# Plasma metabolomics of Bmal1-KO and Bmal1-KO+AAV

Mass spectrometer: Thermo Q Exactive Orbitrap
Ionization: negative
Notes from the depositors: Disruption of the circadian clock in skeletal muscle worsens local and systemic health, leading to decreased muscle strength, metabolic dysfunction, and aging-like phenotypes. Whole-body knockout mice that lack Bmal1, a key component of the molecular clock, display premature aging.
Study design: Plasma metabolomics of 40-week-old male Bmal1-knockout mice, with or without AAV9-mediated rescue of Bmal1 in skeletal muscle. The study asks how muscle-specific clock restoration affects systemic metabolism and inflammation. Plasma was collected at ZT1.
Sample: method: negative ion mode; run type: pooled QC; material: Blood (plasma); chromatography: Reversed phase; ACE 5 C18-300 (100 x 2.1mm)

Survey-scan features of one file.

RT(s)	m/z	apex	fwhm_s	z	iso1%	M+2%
39	362.943	1.7e5	1	-	-	-
39	330.996	1.5e5	1	-	-	-
39	202.996	1.3e5	1	-	-	-
39	204.957	1.2e5	2	-	-	-
39	102.956	1.0e5	1	-	-	-
39	296.998	9.9e4	1	-	-	-
39	148.967	8.9e4	2	-	-	-
39	251.083	7.9e4	2	-	-	-
39	281.024	7.4e4	1	-	-	-
39	349.081	7.1e4	1	-	-	-
39	378.917	7.0e4	1	-	-	-
39	212.106	6.3e4	1	-	-	-
39	229.011	6.1e4	1	-	-	-
39	263.005	6.0e4	1	-	-	-
39	244.984	5.8e4	1	-	-	-
39	312.972	5.7e4	1	-	-	-
39	265.099	5.5e4	1	-	-	-
39	157.011	5.0e4	2	-	-	-
39	297.067	4.8e4	1	-	-	-
39	148.983	4.5e4	1	-	-	-
39	264.119	4.5e4	1	-	-	-
39	307.024	4.0e4	2	-	-	-
39	100.985	3.9e4	2	-	-	-
39	345.969	3.4e4	1	-	-	-
39	319.070	3.0e4	1	-	-	-
39	257.005	2.8e4	1	-	-	-
39	127.022	2.7e4	1	-	-	-
39	85.011	2.7e4	1	-	-	-
39	281.927	2.3e4	1	-	-	-
39	449.997	2.3e4	1	-	-	-
39	270.984	2.3e4	1	-	-	-
39	245.064	2.0e4	1	-	-	-
39	197.112	1.6e5	2	-	-	-
39	333.107	1.6e5	1	-	-	-
39	398.982	1.2e5	2	-	-	-
39	235.110	1.1e5	1	-	-	-
39	385.122	1.1e5	2	-	-	-
39	414.956	1.1e5	2	-	-	-
39	450.997	9.6e4	1	-	-	-
39	466.971	9.3e4	1	-	-	-
39	383.008	8.8e4	2	-	-	-
39	401.095	8.3e4	1	-	-	-
39	518.985	8.3e4	1	-	-	-
39	303.097	7.0e4	2	-	-	-
39	322.997	6.3e4	1	-	-	-
39	570.998	6.1e4	1	-	-	-
39	534.958	6.0e4	1	-	-	-
39	191.010	5.1e4	1	-	-	-
39	318.936	4.9e4	1	-	-	-
39	371.084	4.6e4	1	-	-	-
39	482.945	4.4e4	1	-	-	-
39	138.997	4.2e4	1	-	-	-
39	114.002	4.1e4	1	-	-	-
39	222.958	3.8e4	1	-	-	-
39	139.022	3.4e4	2	-	-	-
39	98.906	3.4e4	1	-	-	-
39	397.982	3.4e4	1	-	-	-
39	193.051	3.2e4	1	-	-	-
39	333.087	3.1e4	1	-	-	-
39	437.112	3.0e4	1	-	-	-
40	317.134	9.2e4	1	-	-	-
40	287.123	8.2e4	2	-	-	-
40	156.975	7.8e4	3	-	-	-
40	503.012	6.9e4	1	-	-	-
40	430.930	6.2e4	2	-	-	-
40	453.110	6.0e4	1	-	-	-
40	407.124	5.5e4	1	-	-	-
40	274.972	5.4e4	1	-	-	-
40	437.138	5.4e4	1	-	-	-
40	423.097	5.3e4	1	-	-	-
40	527.126	4.5e4	1	-	-	-
40	378.999	3.8e4	1	-	-	-
40	326.986	3.7e4	1	-	-	-
40	385.099	3.5e4	1	-	-	-
40	256.970	3.5e4	1	-	-	-
40	625.122	3.1e4	1	-	-	-
40	408.945	2.3e4	1	-	-	-
40	302.977	1.1e5	2	-	-	-
40	110.970	1.1e5	2	-	-	-
40	280.995	9.1e4	2	-	-	-
40	355.111	8.2e4	2	-	-	-
40	175.040	8.1e4	4	-	-	-
40	249.125	8.1e4	2	-	-	-
40	296.969	8.0e4	2	-	-	-
40	403.001	5.0e4	3	-	-	-
40	311.012	4.6e4	1	-	-	-
40	183.990	4.2e4	2	-	-	-
40	511.152	4.0e4	1	-	-	-
40	607.961	3.9e4	2	-	-	-
40	475.112	3.7e4	1	-	-	-
40	467.054	3.4e4	1	-	-	-
40	557.137	3.2e4	1	-	-	-
40	369.126	7.3e4	1	-	-	-
40	339.137	6.7e4	2	-	-	-
40	230.970	6.2e4	4	-	-	-
40	317.113	6.0e4	2	-	-	-
40	723.024	5.2e4	1	-	-	-
40	474.992	4.4e4	2	-	-	-
40	608.963	1.4e5	2	-	-	-
40	646.007	7.5e4	3	-	-	-
